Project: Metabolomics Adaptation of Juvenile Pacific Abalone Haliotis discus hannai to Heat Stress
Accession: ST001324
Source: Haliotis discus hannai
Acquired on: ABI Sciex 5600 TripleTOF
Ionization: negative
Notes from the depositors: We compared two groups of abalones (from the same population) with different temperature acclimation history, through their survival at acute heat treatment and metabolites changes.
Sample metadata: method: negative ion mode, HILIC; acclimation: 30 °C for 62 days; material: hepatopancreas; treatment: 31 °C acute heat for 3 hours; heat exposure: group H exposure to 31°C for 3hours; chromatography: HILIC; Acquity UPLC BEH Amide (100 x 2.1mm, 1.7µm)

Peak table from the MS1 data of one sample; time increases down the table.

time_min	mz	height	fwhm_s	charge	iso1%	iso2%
2.28	281.153	1.2e4	6	-	-	-
2.28	273.945	5.0e3	6	-	-	-
2.28	233.166	4.1e3	32	-	-	-
2.28	497.255	3.8e3	3	-	-	-
2.28	210.053	3.0e3	13	-	-	-
2.28	375.232	2.7e3	7	-	-	-
2.28	435.258	2.6e3	6	-	-	-
2.28	213.027	2.3e3	4	-	-	-
2.28	323.201	2.1e3	3	-	-	-
2.28	597.267	1.7e3	6	-	-	-
2.28	60.996	1.5e3	9	-	-	-
2.28	113.948	1.5e3	19	-	-	-
2.29	310.131	1.4e4	4	-	-	-
2.29	529.282	1.2e4	4	1	27	-
2.29	250.107	9.8e3	3	-	-	-
2.29	143.115	3.5e3	30	-	-	-
2.29	298.978	2.9e3	6	-	-	-
2.29	204.078	2.8e3	4	-	-	-
2.29	241.229	2.8e3	9	-	-	-
2.29	309.185	2.1e3	8	-	-	-
2.29	179.043	1.9e3	6	-	-	-
2.29	780.556	1.8e3	6	-	-	-
2.29	301.903	1.6e3	15	-	-	-
2.29	860.542	1.6e3	5	-	-	-
2.29	401.119	1.5e3	4	-	-	-
2.30	293.070	1.4e4	4	-	-	-
2.30	289.178	8.2e3	6	-	-	-
2.30	499.277	3.1e3	4	-	-	-
2.30	647.279	2.3e3	11	-	-	-
2.30	837.552	2.1e3	6	-	-	-
2.30	518.287	2.0e3	14	-	-	-
2.30	91.961	1.8e3	7	-	-	-
2.30	202.083	1.6e3	8	-	-	-
2.31	577.211	1.1e4	8	1	47	-
2.31	741.395	1.1e4	4	1	48	-
2.31	568.283	7.2e3	7	1	33	-
2.31	173.127	4.1e3	4	-	-	-
2.31	199.180	3.7e3	29	-	-	-
2.31	493.064	3.6e3	8	-	-	-
2.31	523.291	3.3e3	6	-	-	-
